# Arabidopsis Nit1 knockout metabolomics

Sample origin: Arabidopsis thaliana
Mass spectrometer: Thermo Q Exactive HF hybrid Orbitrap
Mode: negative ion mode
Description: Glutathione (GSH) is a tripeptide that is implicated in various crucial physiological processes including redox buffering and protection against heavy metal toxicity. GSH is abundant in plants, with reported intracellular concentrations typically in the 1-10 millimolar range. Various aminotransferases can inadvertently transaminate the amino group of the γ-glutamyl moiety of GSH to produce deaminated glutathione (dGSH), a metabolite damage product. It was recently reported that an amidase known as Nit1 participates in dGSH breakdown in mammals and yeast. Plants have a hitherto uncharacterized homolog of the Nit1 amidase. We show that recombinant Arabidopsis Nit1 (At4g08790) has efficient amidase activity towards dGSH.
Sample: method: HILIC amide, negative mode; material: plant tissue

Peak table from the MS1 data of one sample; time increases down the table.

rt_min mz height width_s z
7.67 200.056 2.3e5 4 -
7.67 122.975 2.3e5 2 -
7.67 185.021 2.6e6 3 -
7.67 147.029 2.0e6 8 -
7.67 360.113 6.9e5 3 -
7.67 341.073 5.4e5 3 -
7.67 325.078 4.1e5 4 -
7.67 260.002 3.1e5 3 -
7.67 159.029 2.5e5 5 -
7.67 365.085 2.5e5 2 -
7.67 151.292 2.4e5 2 -
7.69 315.094 2.8e6 3 1
7.69 234.023 1.6e6 4 1
7.69 146.965 1.5e6 2 -
7.69 162.040 1.5e6 2 -
7.69 245.043 1.4e6 3 -
7.69 177.040 1.2e6 5 -
7.69 283.067 7.9e5 2 -
7.69 389.130 7.6e5 3 -
7.69 373.135 7.4e5 3 -
7.69 189.996 6.2e5 3 -
7.69 395.096 3.1e5 2 -
7.69 510.192 2.4e5 2 -
7.69 248.039 2.3e5 3 -
7.69 91.002 2.0e6 5 -
7.69 302.073 1.2e6 3 1
7.69 254.015 6.0e5 4 -
7.69 233.080 4.6e5 2 -
7.69 201.087 4.4e5 3 -
7.69 247.040 4.1e5 2 -
7.69 467.167 3.5e5 3 -
7.69 222.983 2.6e5 7 -
7.69 316.088 2.6e5 3 -
7.70 309.047 6.3e5 2 -
7.70 217.033 2.4e5 5 -
7.71 267.055 8.6e5 9 -
7.71 133.041 8.4e5 1 -
7.71 132.986 6.6e5 5 -
7.72 133.008 9.3e5 3 -
7.72 382.101 5.2e5 2 -
7.72 133.006 3.3e5 8 -
7.73 132.066 1.1e6 3 1
7.73 133.007 7.4e5 7 -
7.73 154.998 5.0e5 2 -
7.74 217.991 2.0e6 16 1
7.74 146.965 1.1e6 4 -
7.74 309.119 1.0e6 5 1
7.74 289.018 7.2e5 11 1
7.74 132.985 6.9e5 6 -
7.74 113.023 4.6e5 3 -
7.74 500.142 2.4e5 3 1
7.75 105.018 1.2e6 6 -
7.75 260.024 5.4e5 2 -
7.75 203.067 3.8e5 2 -
7.75 215.019 3.4e5 3 -
7.76 152.995 2.4e5 2 -
7.80 88.039 9.5e5 2 -
7.80 161.045 3.7e6 4 1
7.80 119.034 2.5e6 4 1
7.80 91.002 1.9e6 5 -
7.80 205.035 1.8e6 4 1
7.82 133.016 1.1e6 6 -
7.82 287.035 3.7e5 2 -
7.82 261.073 3.3e5 3 -
7.83 101.023 6.9e5 6 -
7.83 343.125 6.1e5 3 1
7.83 360.115 5.3e5 3 1
7.83 105.018 5.0e5 8 -
7.83 162.022 3.9e5 2 -
7.83 297.119 3.4e5 3 -
7.83 374.094 3.4e5 3 -
7.83 314.088 2.9e5 2 -
7.85 254.067 2.4e5 2 -
7.86 119.034 9.6e5 3 -
7.87 174.040 2.1e6 4 1
7.87 175.060 1.6e6 4 1
7.87 133.049 1.0e6 4 1
7.87 173.008 7.2e5 2 -
7.88 237.091 4.0e5 2 1
7.88 353.099 3.4e5 3 1
7.88 506.152 3.1e5 3 1
7.88 594.169 2.5e5 3 1
7.89 135.029 3.3e6 5 -
7.89 91.002 1.9e6 5 -
7.89 523.142 2.6e5 3 1
7.90 337.078 7.0e5 2 1
7.90 281.088 4.9e5 2 -
7.90 344.084 3.8e5 2 -
7.90 245.114 3.5e5 2 -
7.90 337.045 3.3e5 2 -
7.91 146.965 8.1e5 5 -
7.91 201.051 4.8e5 3 -
7.91 348.057 3.0e5 7 1
7.91 486.158 2.7e5 2 1
7.91 155.045 2.7e5 2 -
7.92 144.029 4.0e5 2 -
7.93 360.115 2.6e5 4 -
7.94 91.002 1.9e6 5 1
7.94 159.077 1.2e6 3 1
7.95 130.050 6.0e5 2 -
7.95 373.100 2.3e5 3 -
7.96 88.039 1.2e6 1 -
7.96 329.088 2.3e5 2 -
7.97 179.001 2.4e6 7 1
7.97 193.071 1.2e6 7 -
7.97 294.045 9.8e5 7 1
7.97 252.055 9.1e5 2 -
7.97 101.023 8.6e5 6 -
7.97 374.094 3.8e5 4 -
7.97 359.120 3.0e5 3 -
7.97 310.018 2.6e5 7 -
7.97 158.045 2.6e5 4 -
7.97 207.051 2.9e6 4 1
7.97 174.040 2.2e6 4 -
7.97 146.965 1.7e6 5 -
7.97 71.012 1.6e6 4 -
7.97 91.058 8.0e5 3 -
7.97 117.018 4.5e5 4 -
7.97 100.932 4.0e5 14 -
7.97 215.115 3.8e5 2 -
7.97 345.104 3.2e5 3 -
7.97 198.038 3.1e5 2 -
7.97 164.064 2.5e5 3 -
7.97 221.066 2.4e5 2 -
7.97 227.997 2.2e5 3 -
7.98 88.039 3.5e6 2 1
7.98 287.052 2.0e6 2 1
7.98 89.023 1.9e6 3 1
7.98 111.019 6.8e5 2 -
7.98 237.043 4.8e5 4 1
7.98 75.007 2.6e5 8 -
7.99 132.986 1.7e6 3 -
7.99 417.079 1.0e6 3 1
7.99 419.141 7.2e5 4 1
7.99 245.030 3.6e5 4 -
8.00 303.072 2.9e6 2 1
8.00 366.068 5.7e5 2 -
8.00 277.054 3.7e5 6 -
8.00 308.992 2.3e5 5 -
8.00 160.061 6.1e5 2 -
8.00 215.023 2.6e5 2 -
8.01 91.002 2.1e6 10 -
8.01 131.045 3.7e5 2 -
8.01 174.051 3.3e5 2 -
8.05 346.099 2.4e6 3 1
8.05 283.104 2.3e6 3 1
8.05 493.178 8.7e5 2 1
8.05 146.081 8.7e5 3 1
8.05 159.077 6.9e5 3 -
8.05 341.091 4.3e5 3 -
8.05 449.151 3.7e5 8 -
8.05 319.080 2.4e5 2 -
8.06 329.109 2.7e6 3 1
8.06 78.958 5.1e5 1 -
8.06 251.077 3.6e5 3 -
8.06 348.087 2.4e5 3 -
8.07 183.974 4.0e5 2 -
8.07 395.096 2.3e6 2 1
8.07 302.073 1.6e6 3 -
8.07 225.004 1.2e6 7 1
8.07 239.077 1.1e6 3 1
8.07 304.079 3.1e5 3 -
8.07 96.959 2.9e5 2 -
8.07 535.155 2.8e5 2 -
8.07 419.047 2.5e5 8 1
8.07 343.982 2.4e5 2 -
8.08 351.070 2.5e6 2 1
8.08 101.023 8.6e5 2 -
8.08 210.910 4.0e5 6 -
8.08 450.155 2.7e5 2 -
8.08 318.094 2.6e5 2 -
8.09 310.057 1.2e6 3 1
8.10 78.958 1.8e6 3 -
8.11 74.023 4.8e5 2 -
8.11 356.953 4.5e5 5 -
8.12 78.958 1.9e6 3 -
8.12 222.978 1.9e6 5 -
8.12 202.035 1.2e6 6 -
8.12 278.052 1.1e6 3 1
8.12 250.039 1.0e6 5 1
8.12 244.960 6.3e5 5 -
8.12 195.962 5.6e5 7 -
8.12 233.078 5.2e5 2 -
8.12 255.000 4.9e5 7 -
8.12 291.048 4.7e5 4 -
8.12 269.070 4.5e5 8 -
8.12 389.130 4.5e5 4 -
8.12 407.096 3.6e5 5 -
8.12 253.039 2.9e5 3 -
8.12 375.060 2.9e5 2 -
8.12 99.008 2.9e5 6 -
8.12 249.062 2.6e5 4 -
8.13 295.104 1.8e6 3 1
8.13 129.018 1.2e6 8 1
8.13 188.056 9.6e5 4 1
8.13 133.007 9.2e5 5 -
8.13 132.984 6.7e5 7 -
8.13 239.059 6.2e5 4 1
8.13 419.141 5.5e5 4 1
8.13 252.026 4.4e5 3 -
